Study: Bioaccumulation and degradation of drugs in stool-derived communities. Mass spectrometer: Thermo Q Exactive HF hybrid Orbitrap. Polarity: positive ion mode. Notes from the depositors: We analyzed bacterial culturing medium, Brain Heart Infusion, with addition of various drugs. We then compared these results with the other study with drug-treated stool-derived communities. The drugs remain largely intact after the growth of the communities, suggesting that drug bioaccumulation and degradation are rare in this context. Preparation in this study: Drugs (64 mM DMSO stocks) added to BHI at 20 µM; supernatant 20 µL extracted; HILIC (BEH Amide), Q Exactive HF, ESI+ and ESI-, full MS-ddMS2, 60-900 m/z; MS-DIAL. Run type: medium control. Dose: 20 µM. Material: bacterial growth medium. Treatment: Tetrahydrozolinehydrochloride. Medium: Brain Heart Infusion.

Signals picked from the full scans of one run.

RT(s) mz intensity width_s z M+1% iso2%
23 358.2015 1.2e6 2 - - -
23 112.0182 1.0e6 6 - - -
23 325.2013 7.9e5 2 - - -
23 490.1920 7.6e5 2 - - -
23 201.9911 7.5e5 4 - - -
23 137.0001 6.7e5 7 - - -
23 207.1242 6.1e5 4 - - -
23 374.2536 6.0e5 2 - - -
23 96.3100 5.4e5 2 - - -
23 402.2852 5.3e5 2 - - -
23 199.0006 3.7e5 3 - - -
23 218.1540 3.4e5 5 - - -
23 614.4639 2.9e6 1 - - -
23 224.0117 2.3e6 7 - - -
23 87.0445 2.1e6 2 - - -
23 205.1436 1.9e6 2 - - -
23 477.3650 1.6e6 2 - - -
23 338.3419 1.4e6 2 - - -
23 226.0121 1.2e6 6 - - -
23 367.2303 1.1e6 2 - - -
23 460.3106 9.2e5 2 - - -
23 135.0806 6.5e5 2 - - -
23 602.4281 6.5e5 1 - - -
23 399.2243 6.4e5 2 - - -
23 585.4008 5.7e5 3 - - -
23 158.1540 5.6e5 12 - - -
23 228.0075 5.5e5 7 - - -
23 384.3472 4.6e5 4 - - -
23 195.1381 3.6e5 2 - - -
23 220.1331 3.3e5 2 - - -
23 213.1387 1.6e6 2 - - -
23 220.1696 1.2e6 3 - - -
23 188.1282 5.0e5 2 - - -
23 421.2512 4.7e5 2 - - -
23 598.1963 4.3e5 2 - - -
24 600.1920 3.5e6 2 1 31 26
24 559.1654 3.4e6 2 1 35 14
24 454.2617 2.6e6 2 1 30 -
24 381.2976 2.6e6 2 - - -
24 130.0500 2.3e6 2 - - -
24 500.2670 2.1e6 2 - - -
24 359.3156 1.8e6 2 - - -
24 248.1478 1.8e6 2 2 32 -
24 175.1190 1.1e6 4 - - -
24 239.1278 9.1e5 3 - - -
24 178.1227 8.9e5 2 - - -
24 165.1388 7.4e5 2 - - -
24 393.2198 7.3e5 2 - - -
24 148.0604 6.4e5 7 - - -
24 199.9753 6.2e5 2 - - -
24 213.9829 6.1e5 2 - - -
24 163.0754 6.0e5 2 - - -
24 557.1703 4.3e5 2 - - -
24 211.0866 4.4e6 2 - - -
24 331.2845 4.3e6 2 1 18 -
24 572.1607 3.9e6 2 1 27 25
24 234.1321 3.1e6 2 2 25 -
24 172.9564 2.8e6 2 - - -
24 426.2303 2.7e6 2 1 26 -
24 472.2359 2.4e6 2 - - -
24 369.2459 2.0e6 2 - - -
24 358.2440 1.6e6 2 - - -
24 135.0918 1.5e6 2 - - -
24 250.1647 1.3e6 2 - - -
24 217.1071 1.2e6 2 - - -
24 188.0005 1.1e6 2 - - -
24 147.1128 9.9e5 5 - - -
24 313.2737 8.9e5 2 - - -
24 391.2923 8.6e5 2 - - -
24 174.9533 8.5e5 2 - - -
24 151.1230 8.4e5 2 - - -
24 64.0163 8.1e5 2 - - -
24 474.2363 7.3e5 2 - - -
24 376.3422 7.2e5 2 - - -
24 429.2140 6.4e5 2 - - -
24 239.2369 6.0e5 2 - - -
24 529.1388 5.0e5 2 - - -
24 530.1381 4.8e5 2 - - -
25 222.1853 3.9e6 3 1 15 -
25 531.1341 3.9e6 2 1 31 17
25 355.2844 3.4e6 2 - - -
25 373.2950 3.3e6 2 - - -
25 348.3109 1.6e6 2 - - -
25 207.0864 1.4e6 2 - - -
25 224.1129 1.2e6 2 - - -
25 401.2403 1.0e6 2 - - -
25 119.0858 4.6e6 2 - - -
25 345.2638 3.9e6 2 - - -
25 311.1854 3.4e6 2 - - -
25 149.1173 2.4e6 1 - - -
25 281.1385 2.2e6 2 - - -
25 229.1336 1.8e6 2 - - -
25 473.2650 1.7e6 1 - - -
25 146.0601 1.4e6 2 - - -
25 73.0653 1.4e6 1 - - -
25 91.0546 1.3e6 2 - - -
25 135.0806 1.2e6 1 - - -
25 164.1071 1.1e6 3 - - -
25 209.1650 1.1e6 1 - - -
25 228.1958 1.1e6 2 - - -
25 306.2179 9.1e5 2 - - -
25 262.0745 7.8e5 2 - - -
25 107.0858 7.7e5 3 - - -
25 186.1489 5.3e5 3 - - -
25 231.0934 4.3e6 1 - - -
25 151.0754 2.9e6 1 - - -
25 138.0914 2.5e6 2 - - -
25 170.1176 2.3e6 2 - - -
25 241.1697 1.8e6 1 - - -
25 133.0649 1.7e6 2 - - -
25 195.1493 1.7e6 1 - - -
25 218.1176 1.6e6 2 - - -
25 102.0916 1.5e6 2 - - -
25 105.0702 1.4e6 2 - - -
25 267.1704 1.4e6 2 - - -
25 230.1175 1.3e6 2 - - -
25 251.1854 1.2e6 1 - - -
25 242.2844 1.1e6 1 - - -
25 450.3795 1.0e6 1 - - -
25 236.1283 9.2e5 2 - - -
25 224.1281 9.2e5 2 - - -
25 129.9587 8.9e5 7 - - -
25 174.0914 8.9e5 1 - - -
25 150.0914 8.4e5 3 - - -
25 182.9948 8.1e5 6 - - -
25 116.1072 7.4e5 2 - - -
25 242.1386 7.3e5 2 - - -
25 184.0969 7.2e5 2 - - -
25 97.0651 7.1e5 2 - - -
25 240.1230 6.9e5 2 - - -
25 308.1969 6.8e5 1 - - -
25 198.1126 6.6e5 2 - - -
25 387.3104 6.4e5 1 - - -
25 172.1332 6.3e5 2 - - -
25 208.1333 6.2e5 2 - - -
25 221.1285 6.2e5 2 - - -
25 183.0303 6.0e5 3 - - -
25 183.1016 5.4e5 3 - - -
25 246.1127 5.3e5 2 - - -
25 95.0859 5.1e5 2 - - -
25 185.0922 5.0e5 2 - - -
25 341.9238 4.9e5 12 - - -
25 162.0914 4.8e5 1 - - -
25 109.5218 4.3e5 6 - - -
25 200.1646 4.1e5 3 - - -
25 168.0655 3.9e5 1 - - -
25 106.0502 3.4e5 13 - - -
26 430.2007 4.5e6 1 - - -
26 227.1754 4.2e6 1 - - -
26 213.1597 4.0e6 1 - - -
26 181.1335 3.9e6 2 - - -
26 200.9958 3.9e6 12 - - -
26 207.1856 3.6e6 1 - - -
26 210.1125 3.3e6 5 - - -
26 231.1127 3.3e6 2 1 22 -
26 326.9200 3.1e6 2 - - -
26 116.1436 3.1e6 2 - - -
26 422.3476 3.0e6 1 - - -
26 193.1335 2.7e6 1 - - -
26 356.2543 2.7e6 1 - - -
26 393.1219 2.7e6 2 1 21 -
26 359.8187 2.7e6 2 - - -
26 111.0205 2.6e6 6 - - -
26 181.9883 2.6e6 7 - - -
26 274.2740 2.6e6 1 - - -
26 179.1543 2.4e6 1 - - -
26 256.1593 2.4e6 1 - - -
26 110.5221 2.3e6 3 - - -
26 354.1114 2.2e6 1 - - -
26 368.1268 2.2e6 1 - - -
26 207.1128 2.0e6 3 - - -
26 95.0607 2.0e6 1 - - -
26 179.1179 2.0e6 3 - - -
26 453.3074 1.9e6 2 - - -
26 184.1332 1.9e6 2 - - -
26 433.8192 1.9e6 2 - - -
26 285.8935 1.8e6 2 - - -
26 261.1599 1.8e6 1 - - -
26 178.0863 1.8e6 2 - - -
26 253.1547 1.7e6 2 - - -
26 196.1332 1.7e6 2 - - -
26 120.0446 1.7e6 4 - - -
26 102.0552 1.6e6 2 - - -
26 227.1542 1.6e6 1 - - -
26 166.0975 1.5e6 2 - - -
26 405.8242 1.5e6 2 - - -
26 342.1814 1.5e6 2 - - -
26 209.1286 1.4e6 9 - - -
26 130.1591 1.4e6 1 - - -
26 305.2183 1.4e6 1 - - -
26 317.2071 1.3e6 1 - - -
26 182.1176 1.3e6 3 - - -
26 301.2122 1.3e6 2 - - -
26 122.0716 1.3e6 2 - - -
26 418.2337 1.3e6 1 - - -
26 140.0706 1.3e6 2 - - -
26 311.0689 1.3e6 2 - - -
26 166.1227 1.3e6 2 - - -
26 196.0970 1.2e6 9 - - -
26 271.2015 1.2e6 1 - - -
26 120.0810 1.2e6 12 - - -
26 194.1176 1.2e6 3 - - -
26 219.1129 1.1e6 2 - - -
26 350.0999 1.1e6 2 - - -
26 65.0061 1.1e6 2 - - -
26 136.0758 1.1e6 4 - - -
26 246.8624 1.1e6 2 - - -
26 183.1493 1.1e6 2 - - -
26 215.1178 1.1e6 1 - - -
26 505.7495 1.1e6 2 - - -
26 327.9181 1.1e6 2 - - -
26 247.1441 1.0e6 2 - - -
26 219.1744 1.0e6 1 - - -
26 235.0865 1.0e6 1 - - -
26 235.1078 9.8e5 1 - - -
26 241.0970 9.6e5 1 - - -
26 332.9111 9.5e5 2 - - -
26 190.0862 9.4e5 2 - - -
26 223.1440 9.3e5 2 - - -
26 384.2127 9.1e5 2 - - -
26 192.1020 8.7e5 9 - - -
26 122.0602 8.7e5 2 - - -
26 173.0921 8.4e5 2 - - -
26 208.0969 8.4e5 3 - - -
26 212.1414 8.3e5 2 - - -
26 148.0758 8.2e5 3 - - -
26 307.8997 8.0e5 2 - - -
26 201.1023 7.9e5 1 - - -
26 191.1179 7.5e5 2 - - -
26 361.0847 7.4e5 2 - - -
26 177.1022 7.3e5 4 - - -
26 364.7978 7.2e5 2 - - -
26 186.1125 7.2e5 5 - - -
26 183.9850 7.2e5 7 - - -
26 252.1707 7.1e5 2 - - -
26 318.7923 6.9e5 1 - - -
26 237.1233 6.7e5 2 - - -
26 206.0811 6.7e5 2 - - -
26 257.1285 6.7e5 1 - - -
26 193.0972 6.7e5 5 - - -
26 182.9410 6.1e5 6 - - -
26 194.0813 6.1e5 2 - - -
26 405.3209 6.1e5 1 - - -
26 233.1284 5.9e5 1 - - -
26 218.1023 5.9e5 2 - - -
26 160.0969 5.7e5 2 - - -
26 189.1022 5.7e5 2 - - -
26 127.0392 5.6e5 2 - - -
26 336.2018 5.6e5 1 - - -
26 169.1335 5.3e5 3 - - -
26 251.1391 5.2e5 3 - - -
26 135.1017 5.2e5 2 - - -
26 234.1125 5.0e5 3 - - -
26 286.8921 5.0e5 2 - - -
26 283.1650 4.9e5 2 - - -
26 291.8845 4.6e5 3 - - -
26 200.1281 4.0e5 4 - - -
26 185.9833 3.9e5 7 - - -
26 92.0373 3.3e5 12 - - -
26 192.1383 3.3e5 10 - - -
26 79.0217 3.2e6 8 - - -
26 386.0800 3.0e6 4 1 24 -
26 164.0707 2.6e6 7 - - -
26 354.2386 1.3e6 2 - - -
26 168.1019 1.2e6 7 - - -
26 532.0101 8.4e5 2 - - -
26 427.1067 7.8e5 3 - - -
26 407.8241 7.8e5 2 - - -
26 83.0608 7.8e5 2 - - -
26 61.2815 7.7e5 2 - - -
26 303.9041 7.7e5 2 - - -
26 169.0608 6.2e5 2 - - -
26 161.0710 4.4e5 5 - - -
26 142.1227 4.3e5 10 - - -
27 183.1128 3.6e6 6 1 9 -
27 370.0519 2.4e6 4 1 12 -
27 158.0812 1.5e6 9 - - -
27 311.1964 1.2e6 2 - - -
27 130.0864 1.1e6 11 - - -
27 88.0761 9.5e5 5 - - -
27 146.0812 8.4e5 2 - - -
27 384.0641 6.2e5 3 - - -
27 150.0584 5.9e5 9 - - -
27 358.1761 5.6e5 3 - - -
27 163.0867 5.1e5 4 - - -
27 61.2825 5.1e5 2 - - -
27 174.0761 3.9e5 6 - - -
27 267.1106 3.7e5 4 - - -
27 187.1077 3.4e5 6 - - -
27 170.0812 8.7e5 7 - - -
27 107.0528 7.6e5 3 - - -
27 160.0757 6.7e5 4 - - -
27 306.1213 6.5e5 2 - - -
27 127.0867 6.1e5 4 - - -
27 91.0216 5.9e5 2 - - -
27 126.0551 5.8e5 7 - - -
27 107.0329 5.3e5 4 - - -
27 326.0469 4.9e5 3 - - -
27 515.9821 3.9e5 2 - - -
27 147.9837 3.4e5 6 - - -
27 133.0762 1.5e6 2 - - -
27 300.1707 1.2e6 2 - - -
27 108.0810 1.1e6 2 - - -
27 192.1131 8.5e5 3 - - -
27 318.8868 6.2e5 4 - - -
27 286.1551 5.9e5 3 - - -
27 111.0443 5.3e5 3 - - -
28 188.0930 3.2e6 3 1 12 -
28 220.1444 2.8e6 3 1 16 -
28 124.0759 1.7e6 4 - - -
28 188.0741 1.3e6 6 - - -
28 427.0623 5.9e5 2 - - -
28 268.0506 5.0e5 3 - - -
28 360.0228 3.5e5 3 - - -
28 279.1592 3.5e5 7 - - -
28 162.0663 4.6e6 6 - - -
28 98.5123 4.3e6 2 - - -
28 122.0966 4.0e6 4 1 11 -
28 239.9954 3.4e6 5 1 8 10
28 128.0708 2.6e6 8 1 7 -
28 385.9257 2.5e6 3 1 15 14
28 138.0550 1.9e6 7 - - -
28 151.0867 1.8e6 8 - - -
28 199.1886 1.2e6 14 - - -
28 61.0402 1.2e6 8 - - -
28 215.0849 1.1e6 7 - - -
28 379.1064 1.1e6 5 - - -
28 140.1070 9.6e5 2 - - -
28 201.9911 8.6e5 6 - - -
28 202.1228 5.2e5 14 - - -
28 190.1185 5.1e5 2 - - -
28 147.0917 4.3e5 2 - - -
28 64.0163 4.0e5 6 - - -
28 410.1711 3.7e5 4 - - -
28 361.9074 3.5e5 2 - - -
28 76.0398 3.5e5 6 - - -
28 325.1252 3.3e5 2 - - -
28 86.0968 4.6e6 15 - - -
28 281.0221 3.5e6 5 1 14 14
28 255.0765 2.8e6 2 - - -
28 197.1730 2.5e6 118 - - -
28 326.0799 2.4e6 6 - - -
28 233.1034 1.7e6 6 - - -
28 198.1240 7.9e5 7 - - -
28 239.0114 6.5e5 4 - - -
28 104.0709 6.0e5 13 - - -
28 384.3473 5.3e5 7 - - -
28 379.9628 5.1e5 2 - - -
28 215.1390 4.6e5 7 - - -
28 367.1065 4.4e5 5 - - -
28 338.3418 4.0e5 6 - - -
28 218.1540 3.9e5 6 - - -
28 258.0061 3.5e5 4 - - -
29 90.0553 2.8e6 71 - - -
29 315.1915 9.5e5 3 - - -
29 201.1235 7.8e5 3 - - -
29 105.9543 3.4e5 6 - - -
29 140.0900 2.5e6 5 - - -
29 327.1914 9.8e5 3 - - -
29 228.1232 9.2e5 4 - - -
29 230.1750 6.1e5 2 - - -
29 207.1241 4.9e5 6 - - -
29 680.4802 4.1e5 7 - - -
29 537.5355 3.9e5 6 - - -
30 301.1759 1.6e6 2 - - -
30 297.0532 7.3e5 5 - - -
30 216.1595 6.9e5 2 - - -
30 163.0696 4.2e5 5 - - -
30 114.0552 3.6e6 2 - - -
30 155.9743 1.6e6 2 - - -
30 303.0427 1.0e6 3 - - -
30 264.1596 7.6e5 2 - - -
30 342.9317 6.1e5 2 - - -
30 173.9849 5.4e5 2 - - -
30 407.9464 4.8e5 6 - - -
30 97.5147 4.4e5 4 - - -
30 214.1439 3.5e5 3 - - -
30 340.2232 9.4e5 3 - - -
30 442.9838 5.5e5 3 - - -
30 262.1076 3.5e5 2 - - -
30 99.5126 3.5e5 4 - - -
31 124.0871 3.8e6 10 - - -
31 111.0205 1.8e6 3 - - -
31 110.5221 9.3e5 5 - - -
31 287.1601 7.1e5 4 - - -
31 156.0656 4.6e5 6 - - -
31 156.1384 3.7e5 7 - - -
31 269.1496 3.5e5 8 - - -
31 335.1967 3.5e5 4 - - -
31 144.1020 2.2e6 5 - - -
31 121.0762 1.6e6 5 - - -
31 158.1176 8.7e5 9 - - -
31 289.1756 4.9e5 4 - - -
31 373.9619 3.7e5 2 - - -
32 309.0871 4.1e6 2 1 21 -
32 356.2545 3.1e6 3 1 22 -
32 271.2017 1.8e6 3 - - -
32 231.1165 1.7e6 7 - - -
32 89.5071 1.4e6 4 - - -
32 172.0968 1.2e6 4 - - -
